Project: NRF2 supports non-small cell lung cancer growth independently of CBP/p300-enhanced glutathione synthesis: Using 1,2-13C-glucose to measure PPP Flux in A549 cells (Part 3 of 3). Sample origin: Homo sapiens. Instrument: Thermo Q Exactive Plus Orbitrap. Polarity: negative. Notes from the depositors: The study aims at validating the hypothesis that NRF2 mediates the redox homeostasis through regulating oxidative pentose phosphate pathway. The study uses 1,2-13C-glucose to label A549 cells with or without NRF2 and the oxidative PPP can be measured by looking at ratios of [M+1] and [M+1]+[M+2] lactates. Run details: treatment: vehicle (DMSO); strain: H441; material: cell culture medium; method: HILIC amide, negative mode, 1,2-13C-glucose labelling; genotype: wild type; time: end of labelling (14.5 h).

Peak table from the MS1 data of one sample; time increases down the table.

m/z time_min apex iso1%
425.123 1.25 2.0e5 23
305.096 1.25 1.7e5 -
255.114 1.25 1.5e5 -
261.109 1.25 1.5e5 -
223.097 1.25 1.3e5 -
392.229 1.25 1.2e5 -
195.102 1.25 1.0e5 -
208.054 1.25 9.9e4 -
444.406 1.25 9.6e4 -
168.102 1.25 9.4e4 -
149.000 1.25 9.2e4 -
280.122 1.25 8.8e4 -
87.019 1.25 8.8e4 -
148.032 1.25 8.6e4 -
383.991 1.25 9.3e5 17
356.972 1.25 4.7e5 24
302.985 1.25 3.8e5 -
137.034 1.25 2.0e5 -
187.133 1.25 1.2e5 -
120.019 1.25 1.1e5 -
185.045 1.25 9.4e4 -
183.102 1.25 9.4e4 -
125.060 1.25 8.4e4 -
229.134 1.25 8.3e4 -
268.130 1.25 8.3e4 -
225.113 1.25 8.3e4 -
115.075 1.26 9.8e5 -
330.032 1.26 7.1e5 10
303.013 1.26 2.5e5 -
96.008 1.26 2.1e5 -
370.108 1.26 1.4e5 -
139.998 1.26 9.3e4 -
181.086 1.26 8.0e4 -
249.025 1.26 2.9e5 -
169.876 1.26 2.5e5 -
159.102 1.26 1.4e5 -
187.060 1.26 1.4e5 -
327.086 1.26 1.4e5 -
328.070 1.26 1.4e5 -
305.171 1.26 1.4e5 -
135.044 1.26 9.7e4 -
549.104 1.26 9.4e4 -
113.034 1.26 8.8e4 -
274.048 1.26 8.4e4 -
220.995 1.26 8.1e4 -
127.039 1.26 7.9e4 -
202.987 1.27 5.4e5 -
305.010 1.27 1.4e5 -
137.985 1.27 1.4e5 -
348.042 1.27 9.7e4 -
144.044 1.27 8.5e4 -
307.112 1.27 1.0e6 17
85.028 1.27 2.5e5 -
209.934 1.27 1.4e5 -
295.085 1.27 9.0e4 -
116.923 1.27 9.0e4 -
88.003 1.27 8.2e4 -
248.846 1.28 4.5e5 -
134.046 1.28 4.1e5 -
201.025 1.28 2.1e5 -
153.029 1.28 1.3e5 -
173.957 1.28 1.3e5 -
99.019 1.28 1.2e5 -
298.060 1.28 9.8e4 -
325.311 1.28 8.1e4 -
235.953 1.28 1.1e6 -
135.970 1.28 1.1e6 -
129.018 1.28 7.7e5 -
118.926 1.28 3.7e5 -
313.931 1.28 3.7e5 -
196.994 1.28 3.3e5 -
232.924 1.28 3.0e5 -
196.010 1.28 8.5e4 -
134.035 1.28 5.3e5 -
232.979 1.28 2.3e5 -
116.971 1.28 1.3e5 -
89.042 1.28 1.2e5 -
130.956 1.28 1.2e5 -
114.018 1.28 1.1e5 -
174.954 1.28 9.4e4 -
128.009 1.28 9.4e4 -
350.860 1.29 8.4e4 -
99.924 1.29 1.7e5 -
196.902 1.29 1.4e5 -
250.981 1.29 1.3e5 -
75.007 1.29 1.2e5 -
101.059 1.30 7.2e5 -
278.000 1.30 2.6e5 -
169.876 1.30 2.4e5 -
116.933 1.30 2.3e5 -
173.003 1.30 2.1e5 -
288.909 1.30 1.2e5 -
398.123 1.30 9.8e4 -
116.969 1.30 9.0e4 -
87.007 1.31 2.8e5 -
154.946 1.31 2.3e5 -
314.930 1.31 1.7e5 -
249.100 1.31 4.6e5 -
115.002 1.31 2.3e5 -
132.922 1.31 2.1e5 -
213.055 1.31 1.7e5 -
169.876 1.32 2.2e5 -
135.044 1.32 8.0e4 -
145.049 1.33 1.8e5 -
175.000 1.33 9.8e4 -
80.915 1.34 1.1e6 -
157.050 1.34 1.5e5 -
60.001 1.34 1.4e5 -
116.971 1.34 1.4e5 -
116.923 1.34 7.9e4 -
130.991 1.35 6.7e5 -
248.846 1.35 5.2e5 -
140.985 1.35 4.7e5 -
60.019 1.35 2.4e5 -
116.933 1.35 2.1e5 -
211.826 1.36 2.2e5 -
248.984 1.36 7.4e5 -
215.824 1.36 2.0e5 -
61.019 1.36 1.2e5 -
213.783 1.36 1.2e5 -
248.948 1.36 1.2e5 -
348.960 1.36 1.1e5 -
169.849 1.36 8.4e4 -
257.733 1.36 8.3e4 -
135.970 1.36 1.0e6 -
252.884 1.36 4.8e5 -
163.895 1.36 4.4e5 -
254.882 1.36 4.2e5 -
330.861 1.36 1.0e5 -
140.918 1.36 1.0e5 -
294.931 1.36 8.7e4 -
215.781 1.36 8.4e4 -
259.731 1.36 8.0e4 -
165.893 1.37 3.8e5 -
178.843 1.37 2.6e5 -
60.031 1.37 1.4e5 -
211.786 1.37 9.1e4 -
266.741 1.37 1.6e5 -
346.962 1.37 1.1e5 -
264.742 1.37 9.2e4 -
249.100 1.38 5.3e5 -
180.841 1.38 2.6e5 -
434.797 1.38 2.5e5 -
268.740 1.38 1.6e5 -
332.859 1.38 1.1e5 -
178.814 1.38 8.7e4 -
60.019 1.38 2.2e5 -
438.794 1.38 1.8e5 -
270.738 1.38 8.0e4 -
213.825 1.39 3.1e5 -
122.023 1.39 1.0e5 -
134.893 1.39 9.9e5 -
436.795 1.39 3.2e5 -
169.086 1.39 8.9e4 -
188.971 1.40 9.7e4 -
237.951 1.40 8.4e4 -
248.846 1.41 5.6e5 -
132.922 1.41 2.5e5 -
126.904 1.41 1.9e5 -
99.924 1.41 1.4e5 -
122.023 1.42 1.1e5 -
187.097 1.42 9.7e4 -
134.893 1.43 1.0e6 -
290.894 1.43 7.7e4 -
248.994 1.43 1.7e5 -
99.924 1.43 1.5e5 -
337.236 1.43 8.2e4 -
339.904 1.43 2.6e5 -
157.086 1.43 2.5e5 -
116.933 1.43 2.2e5 -
273.883 1.43 1.6e5 -
268.094 1.43 7.7e4 -
248.986 1.44 7.7e5 -
249.100 1.44 5.5e5 -
62.003 1.44 1.2e5 -
249.002 1.44 1.1e5 -
180.041 1.44 9.5e4 -
60.031 1.44 1.4e5 -
100.003 1.45 2.8e5 -
149.993 1.45 2.2e5 -
116.971 1.45 1.2e5 -
127.000 1.45 1.0e6 -
337.906 1.45 5.7e5 -
227.092 1.46 1.3e5 -
192.883 1.46 1.1e5 -
145.086 1.46 1.0e5 -
401.078 1.46 8.2e4 -
228.160 1.46 1.4e5 -
124.039 1.46 7.8e4 -
130.991 1.47 7.1e5 -
248.846 1.47 5.2e5 -
256.961 1.47 1.3e5 -
72.992 1.48 4.2e5 -
116.933 1.48 1.9e5 -
223.019 1.48 1.7e5 -
169.876 1.49 1.9e5 -
350.254 1.49 1.3e5 -
112.998 1.49 1.2e5 -
292.946 1.50 1.2e5 -
150.988 1.50 8.2e4 -
